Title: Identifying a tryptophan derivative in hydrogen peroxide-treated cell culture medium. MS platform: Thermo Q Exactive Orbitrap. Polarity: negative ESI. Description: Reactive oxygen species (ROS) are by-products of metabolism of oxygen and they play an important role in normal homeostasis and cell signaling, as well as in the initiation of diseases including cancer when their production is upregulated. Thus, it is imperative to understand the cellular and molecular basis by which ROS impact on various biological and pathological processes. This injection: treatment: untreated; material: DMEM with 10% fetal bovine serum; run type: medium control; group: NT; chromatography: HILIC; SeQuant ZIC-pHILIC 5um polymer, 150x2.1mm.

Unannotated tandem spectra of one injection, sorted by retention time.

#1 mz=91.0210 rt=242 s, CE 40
| m/z | rel. int. |
|---|---|
| 91.021 | 10 |
| 75.961 | 18 |
| 74.990 | 100 |
| 59.966 | 19 |
| 50.002 | 18 |

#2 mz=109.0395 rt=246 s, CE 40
| m/z | rel. int. |
|---|---|
| 109.040 | 26 |
| 82.029 | 21 |
| 70.655 | 12 |
| 67.029 | 100 |

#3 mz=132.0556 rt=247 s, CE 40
| m/z | rel. int. |
|---|---|
| 132.055 | 66 |
| 112.943 | 18 |
| 105.044 | 24 |
| 91.029 | 100 |
| 67.029 | 87 |
| 65.014 | 17 |

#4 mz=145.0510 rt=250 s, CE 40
| m/z | rel. int. |
|---|---|
| 129.403 | 23 |
| 118.040 | 100 |
| 102.660 | 22 |
| 97.941 | 22 |
| 69.804 | 20 |
| 62.700 | 25 |
| 57.027 | 21 |
| 51.312 | 21 |

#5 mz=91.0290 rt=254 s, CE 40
| m/z | rel. int. |
|---|---|
| 91.029 | 29 |
| 75.961 | 14 |
| 74.990 | 100 |
| 59.966 | 14 |
| 50.002 | 21 |

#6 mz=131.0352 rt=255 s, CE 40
| m/z | rel. int. |
|---|---|
| 131.035 | 100 |
| 90.008 | 11 |
| 89.013 | 60 |
| 72.906 | 12 |
| 60.922 | 11 |
| 57.036 | 10 |
| 55.045 | 10 |

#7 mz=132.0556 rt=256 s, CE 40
| m/z | rel. int. |
|---|---|
| 113.991 | 35 |
| 106.039 | 45 |
| 91.029 | 43 |
| 65.013 | 100 |

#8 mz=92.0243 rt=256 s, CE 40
| m/z | rel. int. |
|---|---|
| 92.024 | 45 |
| 72.983 | 22 |
| 65.013 | 100 |

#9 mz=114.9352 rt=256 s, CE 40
| m/z | rel. int. |
|---|---|
| 114.935 | 100 |
| 94.681 | 15 |
| 88.386 | 16 |
| 55.068 | 14 |

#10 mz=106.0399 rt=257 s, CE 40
| m/z | rel. int. |
|---|---|
| 66.009 | 10 |
| 65.013 | 100 |

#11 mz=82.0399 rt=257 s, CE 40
| m/z | rel. int. |
|---|---|
| 82.040 | 85 |
| 73.926 | 95 |
| 63.972 | 100 |
| 60.021 | 83 |
| 57.902 | 86 |
| 57.051 | 89 |
| 56.982 | 76 |
| 50.027 | 81 |

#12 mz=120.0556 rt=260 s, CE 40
| m/z | rel. int. |
|---|---|
| 100.564 | 100 |
| 78.804 | 70 |
| 74.287 | 74 |

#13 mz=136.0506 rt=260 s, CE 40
| m/z | rel. int. |
|---|---|
| 123.168 | 91 |
| 77.757 | 100 |

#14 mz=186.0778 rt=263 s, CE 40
| m/z | rel. int. |
|---|---|
| 144.057 | 61 |
| 121.051 | 100 |
| 104.859 | 55 |
| 59.802 | 58 |

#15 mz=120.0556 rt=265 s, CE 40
| m/z | rel. int. |
|---|---|
| 120.056 | 100 |
| 115.443 | 16 |
| 93.711 | 14 |
| 88.386 | 20 |
| 74.151 | 18 |
| 56.675 | 15 |
| 56.547 | 14 |
| 51.292 | 19 |

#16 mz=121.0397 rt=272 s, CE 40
| m/z | rel. int. |
|---|---|
| 88.836 | 97 |
| 65.482 | 100 |
| 50.957 | 93 |

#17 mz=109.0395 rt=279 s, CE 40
| m/z | rel. int. |
|---|---|
| 100.489 | 98 |
| 68.025 | 100 |
| 67.291 | 93 |
| 59.204 | 98 |
| 55.364 | 89 |
| 51.357 | 85 |

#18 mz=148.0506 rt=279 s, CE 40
| m/z | rel. int. |
|---|---|
| 148.051 | 100 |
| 65.013 | 95 |
| 61.945 | 82 |
| 60.006 | 91 |

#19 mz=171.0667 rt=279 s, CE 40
| m/z | rel. int. |
|---|---|
| 171.067 | 100 |
| 157.134 | 45 |
| 131.211 | 37 |
| 119.266 | 34 |
| 112.180 | 30 |
| 106.006 | 37 |
| 105.821 | 36 |
| 104.444 | 32 |
| 100.564 | 47 |
| 70.525 | 36 |
| 66.127 | 35 |

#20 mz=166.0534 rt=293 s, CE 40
| m/z | rel. int. |
|---|---|
| 166.053 | 100 |
| 155.051 | 9 |
| 130.987 | 10 |
| 79.956 | 81 |
| 69.022 | 8 |

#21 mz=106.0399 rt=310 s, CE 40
| m/z | rel. int. |
|---|---|
| 106.040 | 100 |
| 96.907 | 4 |
| 65.013 | 22 |
| 64.018 | 22 |

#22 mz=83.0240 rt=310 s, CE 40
| m/z | rel. int. |
|---|---|
| 83.024 | 100 |
| 68.348 | 33 |
| 56.271 | 29 |
| 55.843 | 30 |

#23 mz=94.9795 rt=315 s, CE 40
| m/z | rel. int. |
|---|---|
| 94.979 | 45 |
| 76.969 | 100 |

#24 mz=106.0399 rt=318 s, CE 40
| m/z | rel. int. |
|---|---|
| 100.511 | 3 |
| 88.383 | 4 |
| 66.009 | 9 |
| 65.013 | 100 |
| 62.679 | 4 |

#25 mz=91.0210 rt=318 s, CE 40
| m/z | rel. int. |
|---|---|
| 91.021 | 15 |
| 75.961 | 17 |
| 74.990 | 100 |
| 59.966 | 15 |
| 50.010 | 8 |
| 50.002 | 23 |

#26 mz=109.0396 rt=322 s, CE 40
| m/z | rel. int. |
|---|---|
| 109.040 | 29 |
| 102.797 | 16 |
| 95.409 | 13 |
| 93.141 | 15 |
| 69.923 | 15 |
| 67.029 | 100 |
| 65.292 | 14 |
| 54.838 | 15 |

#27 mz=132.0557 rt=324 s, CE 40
| m/z | rel. int. |
|---|---|
| 132.055 | 87 |
| 100.567 | 54 |
| 91.029 | 100 |
| 75.980 | 41 |
| 74.418 | 41 |
| 70.373 | 41 |
| 63.480 | 52 |
| 62.328 | 44 |

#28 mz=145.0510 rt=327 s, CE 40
| m/z | rel. int. |
|---|---|
| 133.894 | 76 |
| 118.040 | 100 |
| 77.881 | 63 |

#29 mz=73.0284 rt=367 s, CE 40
| m/z | rel. int. |
|---|---|
| 73.029 | 100 |
| 69.939 | 76 |
| 69.648 | 63 |

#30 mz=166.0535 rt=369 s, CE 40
| m/z | rel. int. |
|---|---|
| 166.054 | 100 |
| 88.384 | 9 |
| 79.956 | 55 |
| 72.458 | 8 |
| 69.426 | 8 |
| 56.568 | 9 |

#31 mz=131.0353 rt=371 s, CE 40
| m/z | rel. int. |
|---|---|
| 131.035 | 100 |
| 124.337 | 35 |
| 110.846 | 35 |
| 89.014 | 64 |
| 88.386 | 50 |

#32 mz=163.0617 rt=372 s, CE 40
| m/z | rel. int. |
|---|---|
| 121.051 | 100 |
| 89.033 | 36 |
| 86.947 | 32 |
| 69.836 | 43 |
| 66.598 | 35 |

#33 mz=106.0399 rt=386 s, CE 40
| m/z | rel. int. |
|---|---|
| 106.040 | 100 |
| 100.563 | 5 |
| 89.313 | 4 |
| 65.156 | 4 |
| 65.013 | 27 |
| 64.018 | 20 |

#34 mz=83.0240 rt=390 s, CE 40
| m/z | rel. int. |
|---|---|
| 83.024 | 100 |
| 60.919 | 52 |

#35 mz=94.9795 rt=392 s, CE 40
| m/z | rel. int. |
|---|---|
| 94.979 | 51 |
| 76.969 | 100 |

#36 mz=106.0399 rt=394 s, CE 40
| m/z | rel. int. |
|---|---|
| 66.009 | 12 |
| 65.013 | 100 |
| 51.756 | 7 |

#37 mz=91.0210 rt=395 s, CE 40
| m/z | rel. int. |
|---|---|
| 91.022 | 11 |
| 75.961 | 19 |
| 74.990 | 100 |
| 65.022 | 9 |
| 59.966 | 14 |
| 50.002 | 17 |

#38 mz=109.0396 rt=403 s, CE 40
| m/z | rel. int. |
|---|---|
| 92.124 | 41 |
| 77.429 | 42 |
| 67.029 | 100 |

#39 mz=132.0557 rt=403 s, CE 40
| m/z | rel. int. |
|---|---|
| 91.029 | 59 |
| 90.769 | 54 |
| 70.100 | 54 |
| 67.029 | 100 |
| 63.817 | 50 |
| 51.308 | 56 |

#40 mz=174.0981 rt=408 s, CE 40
| m/z | rel. int. |
|---|---|
| 174.098 | 53 |
| 156.075 | 100 |
| 133.890 | 14 |
| 75.012 | 25 |
